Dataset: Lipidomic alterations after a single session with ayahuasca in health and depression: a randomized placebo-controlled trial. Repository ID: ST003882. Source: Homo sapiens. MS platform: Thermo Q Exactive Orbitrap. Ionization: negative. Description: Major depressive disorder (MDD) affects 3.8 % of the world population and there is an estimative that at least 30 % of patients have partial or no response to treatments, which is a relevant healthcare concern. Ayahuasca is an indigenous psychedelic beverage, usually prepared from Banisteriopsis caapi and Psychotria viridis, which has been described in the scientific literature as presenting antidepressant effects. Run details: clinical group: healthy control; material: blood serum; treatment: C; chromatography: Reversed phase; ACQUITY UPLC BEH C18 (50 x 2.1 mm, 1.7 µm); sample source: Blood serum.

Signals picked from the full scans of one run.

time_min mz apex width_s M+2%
11.12 740.5242 4.3e5 9 -
11.12 859.5678 3.6e5 17 -
11.12 1003.6071 3.1e5 15 -
11.12 461.2400 2.7e5 19 -
11.12 405.2132 2.6e5 9 -
11.12 731.7282 2.3e5 4 -
11.13 141.0123 3.9e5 25 -
11.13 1004.5550 3.4e5 15 -
11.13 531.2828 2.9e5 90 -
11.13 270.2523 2.3e5 14 -
11.13 216.9884 1.9e5 6 -
11.13 561.3275 1.8e5 9 -
11.15 839.5754 4.7e5 12 -
11.15 795.5681 4.5e5 14 -
11.15 1004.6107 3.1e5 9 -
11.15 889.5131 2.9e5 9 -
11.15 248.0802 2.6e5 10 -
11.15 433.2448 2.4e5 9 -
11.16 701.5946 4.6e5 19 -
11.16 875.5715 4.4e5 13 -
11.16 660.5534 2.6e5 11 -
11.16 591.5724 2.3e5 9 -
11.16 447.2238 2.1e5 7 -
11.17 621.0017 3.7e5 9 -
11.17 1006.5825 3.4e5 14 -
11.17 301.0107 2.9e5 16 -
11.17 489.2711 2.4e5 7 -
11.17 951.5633 2.3e5 11 -
11.17 1076.5945 2.2e5 10 -
11.18 919.5685 3.6e5 9 -
11.18 387.1665 2.2e5 9 -
11.18 127.0400 2.1e5 7 -
11.19 1003.5535 5.0e5 10 -
11.19 765.5273 3.0e5 4 -
11.19 603.2521 2.3e5 14 -
11.19 448.9973 2.2e5 22 -
11.19 1064.5778 2.0e5 9 -
11.21 799.5534 4.1e5 23 -
11.21 1007.5829 3.5e5 11 -
11.21 925.5773 3.5e5 14 60
11.21 202.9969 2.3e5 8 -
11.22 141.0113 3.4e5 6 -
11.22 350.9479 3.3e5 91 -
11.22 144.1111 2.7e5 6 -
11.23 287.0447 2.5e5 10 -
11.23 1113.5697 2.3e5 7 -
11.23 801.5527 2.2e5 11 -
11.23 872.5947 2.0e5 9 -
11.24 831.5873 4.8e5 16 -
11.24 747.5821 4.7e5 18 -
11.24 479.4835 3.4e5 19 -
11.24 403.2703 3.2e5 106 -
11.24 519.2411 2.2e5 19 -
11.24 394.1742 2.2e5 9 -
11.24 327.1453 2.1e5 6 -
11.25 961.5524 4.4e5 15 -
11.25 802.8110 4.0e5 9 -
11.25 881.6219 3.6e5 18 -
11.25 982.5618 2.7e5 10 -
11.27 801.8077 4.8e5 9 -
11.27 283.1551 2.8e5 6 -
11.27 300.0813 2.6e5 19 -
11.28 963.5516 3.4e5 15 -
11.28 873.5882 2.9e5 11 -
11.28 748.5846 2.7e5 10 -
11.28 700.6182 2.4e5 17 -
11.28 464.0159 2.2e5 30 -
11.28 271.1555 2.1e5 6 -
11.28 140.9724 1.7e5 16 -
11.29 962.5546 3.4e5 14 -
11.29 871.5924 3.3e5 13 -
11.29 473.2780 3.2e5 37 -
11.29 206.9946 3.0e5 100 -
11.29 171.0663 2.5e5 6 -
11.30 911.6148 2.4e5 6 -
11.30 494.5031 1.8e5 6 -
11.30 216.9178 1.7e5 12 -
11.31 867.6064 5.0e5 19 -
11.31 850.6333 3.8e5 19 -
11.31 931.6076 3.3e5 18 -
11.31 1112.5712 2.5e5 9 -
11.31 141.0615 2.0e5 22 -
11.33 307.0956 2.0e5 6 -
11.33 627.0187 2.0e5 9 -
11.33 355.1765 1.9e5 11 -
11.34 979.6043 4.5e5 10 -
11.34 521.5303 2.6e5 14 -
11.34 256.2003 2.3e5 4 -
11.34 341.2697 1.9e5 5 -
11.34 102.8507 1.6e5 3 -
11.35 806.6189 4.4e5 21 -
11.35 905.5851 3.6e5 9 -
11.35 842.5926 3.4e5 12 -
11.35 477.3256 3.4e5 12 -
11.35 999.8636 2.4e5 7 -
11.35 1075.5934 2.2e5 13 -
11.35 349.1423 2.1e5 7 -
11.35 125.9948 2.1e5 6 -
11.35 178.9784 1.8e5 7 -
11.35 592.2819 1.6e5 5 -
